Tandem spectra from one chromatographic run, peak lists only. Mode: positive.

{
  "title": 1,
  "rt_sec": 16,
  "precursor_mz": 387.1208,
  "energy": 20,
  "mz": [137.063, 142.082, 133.092, 161.129, 228.136, 387.116, 133.064, 167.070, 209.076, 123.085, 161.064, 165.124],
  "intensity": [1000, 865, 539, 539, 519, 500, 404, 404, 365, 346, 346, 346]
}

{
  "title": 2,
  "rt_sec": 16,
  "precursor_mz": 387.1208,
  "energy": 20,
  "mz": [387.121, 193.103, 217.105, 123.085, 151.109, 229.162, 149.096, 107.082, 183.115, 128.071, 133.073, 145.104, 183.128, 291.109, 157.100, 220.847, 177.092],
  "intensity": [1000, 479, 472, 243, 222, 215, 194, 167, 153, 146, 146, 146, 146, 146, 139, 139, 125]
}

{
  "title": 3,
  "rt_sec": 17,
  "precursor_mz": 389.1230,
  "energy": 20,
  "mz": [161.097, 155.082, 143.093, 105.071, 137.056, 160.060, 183.101, 138.058, 278.246, 141.079, 195.085, 153.069, 167.088, 137.068, 154.070, 121.036, 263.110],
  "intensity": [1000, 646, 396, 362, 354, 336, 276, 207, 207, 181, 181, 172, 172, 164, 164, 155, 155]
}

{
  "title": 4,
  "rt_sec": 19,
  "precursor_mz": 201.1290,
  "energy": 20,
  "mz": [129.072, 131.088, 128.063, 153.072, 155.090, 105.071, 115.056, 131.079, 130.079, 142.081, 117.074, 141.073, 116.062, 168.094, 127.056, 143.089, 156.091, 145.096],
  "intensity": [1000, 594, 570, 553, 500, 498, 474, 287, 274, 253, 245, 244, 234, 229, 220, 210, 178, 159]
}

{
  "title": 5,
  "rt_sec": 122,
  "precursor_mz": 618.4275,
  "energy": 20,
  "mz": [233.164, 195.144, 193.118, 181.119, 157.101, 140.124, 313.211, 227.151, 133.104, 145.106, 135.123, 301.202, 211.140, 105.069, 171.125, 173.136, 213.135, 237.168],
  "intensity": [1000, 976, 768, 515, 459, 398, 381, 377, 374, 344, 331, 308, 279, 259, 256, 244, 235, 218]
}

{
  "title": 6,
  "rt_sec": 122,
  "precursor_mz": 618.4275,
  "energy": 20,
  "mz": [171.116, 131.089, 107.087, 159.119, 233.151, 195.120, 187.150, 145.099, 373.256, 273.319, 173.146, 181.124, 183.126, 157.100, 221.141, 160.084, 119.084, 185.137],
  "intensity": [1000, 909, 877, 755, 750, 706, 679, 657, 602, 530, 521, 497, 496, 491, 486, 469, 469, 469]
}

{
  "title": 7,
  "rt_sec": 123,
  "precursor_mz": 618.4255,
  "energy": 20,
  "mz": [197.135, 159.118, 195.117, 181.122, 155.100, 173.138, 117.074, 221.154, 121.103, 109.102, 234.157, 133.107, 209.134, 305.192, 113.094, 185.134, 210.116, 217.166],
  "intensity": [1000, 694, 601, 583, 540, 518, 464, 450, 432, 393, 353, 350, 349, 342, 309, 309, 302, 295]
}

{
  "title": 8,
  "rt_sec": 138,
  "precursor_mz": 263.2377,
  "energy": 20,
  "mz": [147.117, 107.096, 123.122, 133.094, 121.097, 123.103, 136.124, 165.164, 105.070, 163.137],
  "intensity": [1000, 964, 818, 727, 545, 418, 364, 345, 327, 327]
}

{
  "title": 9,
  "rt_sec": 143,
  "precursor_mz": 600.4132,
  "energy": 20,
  "mz": [235.173, 107.087, 121.097, 165.085, 105.072, 159.121, 169.101, 161.095, 315.217, 221.154, 267.116, 233.149, 274.161, 173.123, 195.124, 171.109, 197.126, 165.092],
  "intensity": [1000, 978, 862, 805, 698, 609, 534, 529, 525, 516, 511, 492, 480, 445, 434, 420, 415, 414]
}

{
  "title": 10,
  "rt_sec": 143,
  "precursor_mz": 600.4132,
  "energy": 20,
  "mz": [157.104, 121.103, 171.122, 145.104, 181.095, 197.136, 134.099, 167.111, 221.142, 195.118, 171.115, 209.135, 190.134, 119.087, 165.098, 165.085, 246.140, 227.143],
  "intensity": [1000, 884, 797, 688, 631, 631, 622, 583, 575, 528, 515, 513, 502, 484, 480, 478, 474, 456]
}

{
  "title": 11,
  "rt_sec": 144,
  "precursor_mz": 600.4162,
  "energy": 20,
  "mz": [121.105, 171.118, 145.104, 119.090, 107.086, 197.130, 161.097, 143.086, 157.104, 255.181, 159.116, 167.110, 195.120, 221.152, 199.108, 298.175, 173.134, 203.143],
  "intensity": [1000, 997, 811, 783, 764, 745, 740, 725, 714, 705, 661, 625, 607, 588, 581, 568, 563, 534]
}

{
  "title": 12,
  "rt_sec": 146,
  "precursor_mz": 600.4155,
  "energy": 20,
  "mz": [119.088, 167.107, 173.132, 159.117, 131.085, 233.155, 199.135, 119.076, 157.104, 145.101, 211.154, 171.114, 255.179, 263.175, 134.104, 175.112, 583.395, 187.130],
  "intensity": [1000, 855, 789, 780, 746, 685, 645, 615, 603, 583, 568, 545, 540, 532, 497, 481, 468, 465]
}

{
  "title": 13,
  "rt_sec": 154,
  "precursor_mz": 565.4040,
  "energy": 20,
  "mz": [184.074, 145.092, 121.106, 199.149, 233.145, 183.112, 157.103, 473.360, 105.072, 309.173, 147.092, 159.112, 194.119, 280.739, 212.118, 171.116, 125.065, 345.260],
  "intensity": [1000, 370, 351, 331, 299, 259, 228, 225, 220, 214, 211, 202, 196, 196, 184, 182, 179, 176]
}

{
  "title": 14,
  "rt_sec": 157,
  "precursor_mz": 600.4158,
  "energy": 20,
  "mz": [183.105, 119.089, 157.103, 133.107, 163.113, 107.088, 416.265, 131.080, 197.130, 135.083, 221.157, 183.116, 221.127, 209.141, 145.104, 255.175, 211.154, 233.133],
  "intensity": [1000, 975, 921, 833, 763, 760, 713, 699, 690, 659, 649, 637, 615, 567, 534, 534, 525, 521]
}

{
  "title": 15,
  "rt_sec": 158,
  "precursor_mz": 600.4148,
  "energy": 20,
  "mz": [221.150, 107.083, 157.105, 131.085, 238.158, 197.136, 145.103, 171.119, 121.104, 185.131, 145.093, 133.105, 133.098, 119.087, 173.132, 183.116, 135.077, 291.208],
  "intensity": [1000, 944, 646, 584, 570, 483, 479, 442, 433, 431, 380, 356, 327, 314, 299, 283, 271, 271]
}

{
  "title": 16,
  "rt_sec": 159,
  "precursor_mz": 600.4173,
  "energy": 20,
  "mz": [157.100, 221.155, 207.119, 145.100, 119.091, 183.114, 197.140, 133.103, 255.178, 105.071, 354.105, 173.130, 195.119, 171.121, 196.124, 165.092, 185.139, 355.238],
  "intensity": [1000, 954, 921, 695, 624, 606, 584, 546, 544, 474, 436, 428, 428, 419, 382, 373, 364, 351]
}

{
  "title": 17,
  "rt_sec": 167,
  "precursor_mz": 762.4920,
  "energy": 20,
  "mz": [277.180, 589.445, 621.485, 590.453, 621.455, 622.466, 137.058, 231.172, 731.473, 622.497, 278.192, 249.188, 278.177, 590.430, 622.352, 634.458, 149.102, 149.133],
  "intensity": [1000, 551, 357, 277, 194, 186, 153, 95, 85, 80, 74, 72, 67, 62, 46, 46, 45, 43]
}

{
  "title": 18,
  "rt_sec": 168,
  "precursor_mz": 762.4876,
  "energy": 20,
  "mz": [277.178, 589.420, 621.466, 589.452, 590.443, 622.470, 621.488, 762.496, 730.453, 249.189, 623.259, 278.186, 591.449, 731.466, 320.220, 231.183, 590.470, 203.174],
  "intensity": [1000, 969, 614, 606, 362, 355, 323, 247, 216, 142, 134, 133, 133, 123, 100, 99, 87, 78]
}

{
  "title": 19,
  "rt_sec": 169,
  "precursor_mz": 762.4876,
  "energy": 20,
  "mz": [589.443, 277.182, 589.460, 621.488, 621.467, 278.174, 278.191, 590.434, 622.469, 173.090, 621.443, 731.481, 590.459, 589.049, 231.174, 313.274, 137.063, 731.430],
  "intensity": [1000, 485, 364, 274, 246, 201, 191, 154, 152, 147, 143, 87, 87, 77, 68, 68, 55, 53]
}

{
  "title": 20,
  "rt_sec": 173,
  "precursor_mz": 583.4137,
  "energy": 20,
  "mz": [583.409, 221.148, 119.087, 491.360, 147.074, 187.150, 145.098, 121.103, 123.077, 209.139, 135.123, 203.141, 387.095, 181.105, 149.094, 491.336, 295.211, 303.171],
  "intensity": [1000, 165, 164, 156, 144, 139, 138, 111, 108, 89, 88, 88, 75, 67, 66, 66, 63, 61]
}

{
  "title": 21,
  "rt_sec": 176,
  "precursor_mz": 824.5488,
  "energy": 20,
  "mz": [335.258, 611.465, 336.258, 529.385, 133.103, 609.450, 145.110, 529.360, 147.117, 612.469, 159.119, 259.200, 333.227, 109.100, 184.074, 107.084, 349.235, 530.343],
  "intensity": [1000, 679, 374, 262, 232, 231, 226, 224, 208, 187, 175, 166, 166, 165, 157, 154, 152, 143]
}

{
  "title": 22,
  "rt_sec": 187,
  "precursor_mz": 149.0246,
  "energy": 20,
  "mz": [123.047, 108.904],
  "intensity": [1000, 913]
}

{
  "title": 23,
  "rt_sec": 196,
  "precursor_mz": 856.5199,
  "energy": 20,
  "mz": [335.251, 335.265, 261.226, 561.265, 613.489, 336.267, 595.449, 149.135, 613.453, 614.473, 614.502, 562.289, 243.202, 595.483, 333.243, 336.248, 159.113, 121.101],
  "intensity": [1000, 549, 421, 404, 284, 276, 186, 181, 180, 171, 157, 156, 151, 148, 143, 123, 121, 102]
}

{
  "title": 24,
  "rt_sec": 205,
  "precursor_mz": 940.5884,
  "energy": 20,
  "mz": [556.198, 599.478, 629.238, 600.475, 631.230, 630.204, 599.439, 558.199, 629.216, 321.256, 557.229, 507.415, 259.206, 662.227, 322.254, 558.171, 321.230, 184.076],
  "intensity": [1000, 839, 651, 541, 500, 485, 443, 426, 374, 341, 300, 296, 281, 259, 237, 219, 204, 200]
}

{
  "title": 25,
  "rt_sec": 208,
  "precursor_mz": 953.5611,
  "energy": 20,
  "mz": [629.222, 630.228, 953.561, 556.197, 557.194, 631.229, 556.167, 675.262, 558.193, 631.198, 676.246, 569.228, 677.272, 676.287, 558.212, 908.541, 569.186, 632.235],
  "intensity": [1000, 599, 466, 320, 258, 173, 108, 94, 73, 39, 28, 26, 26, 25, 24, 22, 21, 20]
}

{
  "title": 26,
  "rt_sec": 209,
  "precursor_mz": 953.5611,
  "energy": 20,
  "mz": [335.257, 613.480, 629.219, 614.482, 595.466, 261.221, 336.263, 630.220, 556.188, 953.564, 333.244, 259.206, 337.277, 337.260, 596.479, 163.061, 336.248, 123.116],
  "intensity": [1000, 841, 292, 279, 277, 235, 148, 137, 131, 116, 114, 108, 93, 88, 82, 63, 60, 47]
}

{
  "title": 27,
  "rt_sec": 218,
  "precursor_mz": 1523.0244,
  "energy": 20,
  "mz": [778.534, 779.533, 184.073, 573.486, 780.534, 574.484, 1485.996, 1523.010, 779.460, 745.504, 778.377, 305.304],
  "intensity": [1000, 438, 136, 35, 33, 26, 25, 18, 15, 13, 13, 11]
}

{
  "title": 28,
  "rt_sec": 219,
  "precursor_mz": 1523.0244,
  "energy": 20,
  "mz": [778.533, 778.494, 779.555, 779.487, 184.078, 184.070, 573.459, 780.525, 778.252, 573.514, 185.081, 596.763, 785.582, 812.596, 816.351, 574.451, 787.493, 600.467],
  "intensity": [1000, 523, 250, 102, 52, 49, 42, 34, 33, 31, 29, 25, 19, 19, 19, 18, 17, 17]
}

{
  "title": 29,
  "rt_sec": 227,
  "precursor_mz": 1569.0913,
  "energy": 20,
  "mz": [613.481, 792.556, 614.484, 793.561, 335.257, 595.468, 794.566, 615.485, 336.260, 337.273, 596.471, 333.240, 261.220, 259.208, 775.533, 338.275, 757.529, 795.571],
  "intensity": [1000, 693, 605, 522, 425, 168, 148, 129, 122, 109, 103, 73, 43, 36, 30, 30, 27, 26]
}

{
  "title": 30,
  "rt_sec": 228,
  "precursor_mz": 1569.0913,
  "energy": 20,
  "mz": [613.480, 792.558, 614.483, 793.562, 335.257, 794.563, 595.468, 615.485, 336.259, 337.273, 596.476, 333.243, 261.219, 259.205, 775.532, 411.323, 616.491, 597.469],
  "intensity": [1000, 683, 580, 469, 321, 158, 142, 136, 114, 111, 77, 60, 50, 28, 26, 22, 20, 18]
}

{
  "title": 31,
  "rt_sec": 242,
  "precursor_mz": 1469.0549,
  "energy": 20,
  "mz": [782.566, 783.568, 184.072, 756.552, 784.579, 780.544, 1469.053, 780.580, 782.454],
  "intensity": [1000, 397, 175, 39, 33, 18, 14, 13, 12]
}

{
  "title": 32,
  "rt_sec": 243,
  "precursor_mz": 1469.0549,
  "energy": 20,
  "mz": [782.564, 783.570, 184.074, 756.553, 783.530, 784.559, 780.552, 780.486, 781.581, 757.542, 784.596],
  "intensity": [1000, 343, 187, 91, 51, 48, 35, 24, 15, 12, 11]
}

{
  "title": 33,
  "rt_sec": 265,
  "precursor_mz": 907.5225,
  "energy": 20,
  "mz": [569.203, 629.225, 570.207, 630.226, 597.198, 907.524, 571.205, 631.224, 628.216, 598.201, 541.205, 599.198, 542.214, 601.230, 847.498, 596.186, 553.203, 572.198],
  "intensity": [1000, 741, 497, 449, 346, 268, 243, 166, 159, 157, 87, 71, 48, 47, 26, 21, 20, 20]
}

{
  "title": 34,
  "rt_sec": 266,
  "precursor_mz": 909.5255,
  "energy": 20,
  "mz": [570.205, 569.204, 630.226, 629.222, 571.205, 631.227, 598.202, 597.198, 909.527, 599.199, 572.206, 907.523, 632.226, 541.212, 628.222, 542.210, 602.229, 601.230],
  "intensity": [1000, 878, 791, 708, 509, 408, 306, 278, 253, 164, 159, 140, 114, 101, 101, 84, 55, 55]
}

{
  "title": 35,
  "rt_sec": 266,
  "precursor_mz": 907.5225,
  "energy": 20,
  "mz": [569.203, 629.224, 570.205, 630.226, 597.198, 907.520, 571.205, 631.227, 628.217, 598.200, 541.207, 599.201, 601.228, 542.214, 602.226, 572.201, 600.212, 847.501],
  "intensity": [1000, 785, 539, 419, 341, 275, 239, 191, 168, 158, 104, 75, 59, 54, 34, 24, 23, 21]
}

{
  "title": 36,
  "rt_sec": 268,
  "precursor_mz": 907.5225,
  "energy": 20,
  "mz": [569.203, 629.224, 570.206, 630.226, 597.199, 907.523, 571.206, 628.216, 631.225, 598.200, 541.210, 599.200, 601.230, 542.211, 600.216, 602.237, 495.170, 596.187],
  "intensity": [1000, 746, 526, 438, 318, 285, 223, 197, 188, 159, 112, 74, 60, 43, 28, 24, 23, 21]
}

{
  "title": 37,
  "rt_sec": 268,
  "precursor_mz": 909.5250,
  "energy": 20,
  "mz": [569.203, 570.206, 630.225, 629.223, 571.206, 631.225, 598.201, 597.197, 909.526, 572.206, 599.201, 628.215, 632.226, 907.521, 541.208, 542.209, 600.206, 601.223],
  "intensity": [1000, 996, 844, 757, 586, 481, 365, 308, 247, 199, 173, 164, 151, 130, 110, 105, 74, 69]
}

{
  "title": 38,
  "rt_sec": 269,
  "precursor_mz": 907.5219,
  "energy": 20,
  "mz": [569.204, 629.224, 570.207, 630.226, 597.199, 907.524, 571.205, 628.218, 631.225, 598.200, 541.211, 599.202, 601.232, 542.214, 602.235, 572.212, 847.501, 495.168],
  "intensity": [1000, 744, 519, 418, 319, 273, 237, 195, 193, 160, 107, 77, 56, 49, 35, 26, 23, 22]
}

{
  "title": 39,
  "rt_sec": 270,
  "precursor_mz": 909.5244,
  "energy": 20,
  "mz": [569.203, 570.207, 630.226, 629.222, 571.207, 631.226, 598.203, 597.200, 909.528, 599.200, 572.209, 628.219, 632.230, 907.520, 542.213, 601.233, 541.211, 600.203],
  "intensity": [1000, 977, 868, 785, 588, 494, 342, 290, 274, 196, 169, 150, 141, 131, 107, 96, 79, 63]
}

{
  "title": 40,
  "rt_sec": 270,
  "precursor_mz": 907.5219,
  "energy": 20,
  "mz": [569.202, 629.223, 570.205, 630.226, 597.199, 907.522, 571.206, 631.224, 628.214, 598.201, 541.204, 599.197, 601.228, 542.213, 572.205, 596.195, 602.232, 543.217],
  "intensity": [1000, 756, 502, 458, 330, 302, 229, 219, 205, 182, 114, 72, 63, 58, 28, 25, 25, 23]
}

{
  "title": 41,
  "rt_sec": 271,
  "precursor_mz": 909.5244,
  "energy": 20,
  "mz": [570.206, 569.203, 630.226, 629.222, 571.206, 631.225, 598.202, 597.196, 909.526, 599.199, 632.231, 628.216, 572.206, 907.518, 541.209, 542.211, 601.230, 600.206],
  "intensity": [1000, 901, 827, 719, 520, 437, 326, 257, 233, 181, 151, 136, 125, 112, 108, 89, 65, 65]
}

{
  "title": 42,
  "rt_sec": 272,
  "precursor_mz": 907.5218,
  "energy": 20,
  "mz": [569.203, 629.224, 570.205, 630.225, 597.200, 907.521, 571.200, 628.218, 631.228, 598.200, 541.206, 599.197, 571.228, 601.227, 600.220, 847.493, 541.229, 542.215],
  "intensity": [1000, 773, 489, 346, 298, 268, 212, 201, 175, 158, 65, 64, 55, 54, 32, 31, 30, 28]
}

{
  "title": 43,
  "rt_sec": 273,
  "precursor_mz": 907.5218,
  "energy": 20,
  "mz": [569.205, 629.224, 570.204, 630.227, 907.525, 597.194, 571.204, 628.215, 631.229, 598.202, 541.211, 601.227, 599.206, 542.214, 600.212, 602.239, 848.540, 632.223],
  "intensity": [1000, 853, 498, 494, 353, 337, 297, 211, 160, 160, 89, 88, 44, 42, 30, 29, 19, 19]
}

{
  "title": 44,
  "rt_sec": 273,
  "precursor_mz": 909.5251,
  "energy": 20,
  "mz": [570.206, 569.205, 630.224, 571.207, 631.230, 629.229, 598.199, 909.524, 629.204, 597.193, 632.215, 599.196, 628.214, 541.215, 542.209, 572.202, 907.513, 569.119],
  "intensity": [1000, 873, 803, 643, 559, 459, 375, 322, 302, 292, 177, 171, 125, 121, 106, 98, 81, 81]
}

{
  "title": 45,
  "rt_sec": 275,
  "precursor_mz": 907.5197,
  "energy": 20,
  "mz": [569.207, 629.219, 630.215, 569.185, 597.198, 629.246, 907.529, 630.244, 598.203, 570.198, 571.194, 631.210, 628.209, 541.206, 542.208, 599.198, 601.223, 570.234],
  "intensity": [1000, 984, 979, 489, 477, 351, 296, 263, 231, 221, 195, 173, 160, 121, 106, 105, 98, 76]
}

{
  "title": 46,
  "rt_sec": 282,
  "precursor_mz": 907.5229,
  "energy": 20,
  "mz": [629.224, 569.206, 628.213, 630.228, 570.205, 571.209, 541.214, 907.521, 631.223, 601.221, 879.527, 542.215, 601.250, 819.503, 880.546, 602.234, 597.198, 610.278],
  "intensity": [1000, 797, 461, 428, 341, 187, 179, 172, 163, 90, 89, 82, 63, 51, 41, 39, 35, 32]
}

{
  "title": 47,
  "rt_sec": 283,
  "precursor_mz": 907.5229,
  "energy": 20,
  "mz": [629.223, 569.203, 630.225, 628.214, 570.204, 631.222, 907.515, 541.211, 571.217, 542.207, 879.530, 819.501, 601.214, 571.188, 820.518, 880.531, 600.225, 881.538],
  "intensity": [1000, 612, 501, 403, 355, 235, 187, 142, 122, 91, 74, 68, 67, 59, 52, 42, 40, 35]
}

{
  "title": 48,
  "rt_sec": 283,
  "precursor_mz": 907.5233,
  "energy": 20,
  "mz": [629.224, 569.204, 630.222, 570.204, 628.211, 907.522, 541.200, 631.227, 571.203, 601.218, 879.534, 602.213, 495.171, 601.245, 600.217, 542.200, 820.475, 602.235],
  "intensity": [1000, 720, 502, 410, 397, 261, 180, 163, 162, 70, 65, 53, 52, 47, 43, 43, 35, 32]
}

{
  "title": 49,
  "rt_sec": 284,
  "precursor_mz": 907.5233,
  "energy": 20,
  "mz": [629.222, 569.203, 630.227, 628.216, 570.206, 631.229, 541.214, 571.213, 907.532, 542.212, 601.236, 600.217, 819.516, 820.512, 543.207, 602.239, 496.170, 597.194],
  "intensity": [1000, 768, 475, 432, 381, 214, 189, 145, 116, 93, 85, 79, 64, 64, 55, 35, 34, 30]
}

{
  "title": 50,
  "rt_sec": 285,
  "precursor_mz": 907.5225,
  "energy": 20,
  "mz": [629.224, 569.201, 630.225, 628.217, 570.206, 907.524, 541.199, 571.208, 601.234, 631.243, 629.183, 631.199, 879.519, 541.221, 570.178, 542.216, 819.522, 880.546],
  "intensity": [1000, 866, 614, 513, 357, 257, 168, 157, 133, 126, 110, 108, 84, 84, 75, 72, 64, 61]
}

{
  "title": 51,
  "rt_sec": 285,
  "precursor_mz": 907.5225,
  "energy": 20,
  "mz": [629.227, 569.203, 628.216, 630.225, 570.208, 631.226, 541.208, 907.521, 571.196, 630.195, 601.216, 542.209, 879.527, 600.223, 881.545, 880.522, 820.503, 602.226],
  "intensity": [1000, 738, 561, 495, 410, 307, 241, 164, 149, 130, 80, 72, 53, 53, 49, 49, 48, 40]
}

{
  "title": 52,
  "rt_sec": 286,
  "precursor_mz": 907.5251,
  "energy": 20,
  "mz": [629.222, 569.204, 628.218, 630.223, 570.210, 631.221, 541.214, 571.207, 879.521, 600.229, 542.236, 495.167, 601.232, 819.517, 632.237, 543.208, 631.256, 603.227],
  "intensity": [1000, 699, 472, 467, 311, 164, 153, 132, 98, 67, 66, 65, 54, 47, 42, 41, 34, 34]
}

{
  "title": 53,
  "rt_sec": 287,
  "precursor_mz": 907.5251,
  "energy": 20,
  "mz": [629.228, 569.201, 630.227, 628.210, 570.207, 907.519, 631.246, 541.220, 631.218, 542.208, 495.134, 597.205, 571.201, 585.182, 572.176, 571.228, 397.382, 600.241],
  "intensity": [1000, 879, 712, 570, 450, 226, 159, 152, 145, 118, 115, 93, 92, 79, 78, 55, 49, 48]
}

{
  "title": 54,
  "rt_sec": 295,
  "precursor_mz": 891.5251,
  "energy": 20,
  "mz": [615.242, 555.222, 614.233, 616.243, 556.225, 891.523, 557.225, 617.250, 583.207, 584.227, 139.823, 540.203, 583.232, 481.192, 585.223, 582.216, 587.260, 482.178],
  "intensity": [1000, 950, 628, 523, 448, 275, 199, 149, 119, 99, 83, 78, 72, 34, 29, 29, 26, 20]
}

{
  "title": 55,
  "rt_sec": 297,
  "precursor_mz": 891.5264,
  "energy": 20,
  "mz": [555.221, 615.243, 614.236, 556.224, 616.240, 891.534, 583.219, 557.225, 614.209, 616.260, 617.244, 557.199, 481.186, 584.223, 619.585, 585.219, 481.168, 618.247],
  "intensity": [1000, 861, 602, 479, 405, 304, 203, 196, 196, 183, 173, 80, 75, 69, 42, 39, 35, 33]
}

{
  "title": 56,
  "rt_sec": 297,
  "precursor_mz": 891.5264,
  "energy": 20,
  "mz": [555.222, 615.244, 614.240, 556.223, 616.244, 891.522, 557.230, 617.248, 583.226, 584.224, 557.203, 583.196, 585.227, 481.198, 557.051, 582.214, 482.212, 481.174],
  "intensity": [1000, 991, 792, 507, 486, 434, 169, 167, 140, 109, 54, 44, 43, 38, 35, 34, 27, 21]
}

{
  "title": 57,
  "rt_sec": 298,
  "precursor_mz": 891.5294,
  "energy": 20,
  "mz": [555.220, 615.244, 614.235, 616.245, 556.224, 891.531, 615.224, 617.247, 583.215, 557.225, 481.182, 584.235, 483.200, 584.209, 556.184, 585.194, 558.241, 485.165],
  "intensity": [1000, 924, 839, 649, 502, 394, 379, 360, 232, 225, 116, 85, 48, 44, 34, 34, 34, 32]
}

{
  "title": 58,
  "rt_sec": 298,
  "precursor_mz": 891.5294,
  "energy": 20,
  "mz": [615.242, 555.225, 614.237, 556.215, 891.525, 616.243, 583.223, 617.247, 556.240, 481.162, 616.213, 557.225, 584.215, 481.194, 617.279, 482.176, 539.233, 617.213],
  "intensity": [1000, 707, 540, 426, 342, 318, 147, 119, 103, 88, 76, 70, 52, 43, 34, 23, 23, 22]
}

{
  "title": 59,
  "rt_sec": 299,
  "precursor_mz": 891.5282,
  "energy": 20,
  "mz": [615.244, 555.226, 556.232, 614.236, 891.532, 616.240, 557.221, 614.263, 614.205, 583.196, 617.228, 584.231, 556.193, 583.232, 617.260, 585.216, 481.193, 616.277],
  "intensity": [1000, 775, 475, 427, 422, 416, 202, 144, 138, 127, 102, 97, 92, 73, 66, 65, 53, 47]
}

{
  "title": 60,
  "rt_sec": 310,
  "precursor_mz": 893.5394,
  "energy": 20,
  "mz": [555.222, 615.243, 556.226, 616.245, 614.235, 893.538, 557.224, 583.220, 617.249, 584.223, 481.190, 585.212, 482.182, 558.226, 833.538, 552.953, 587.241, 618.246],
  "intensity": [1000, 835, 515, 430, 428, 378, 275, 218, 191, 148, 37, 27, 22, 21, 19, 17, 17, 16]
}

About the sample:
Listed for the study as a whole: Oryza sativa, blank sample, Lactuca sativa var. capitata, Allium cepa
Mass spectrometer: Waters Xevo G2 Q-Tof
Run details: organism: Arctium lappa; tissue: leaf, stem; cultivar: Ooura futogobou; growth med: soil (promix and vermiculite)
Study: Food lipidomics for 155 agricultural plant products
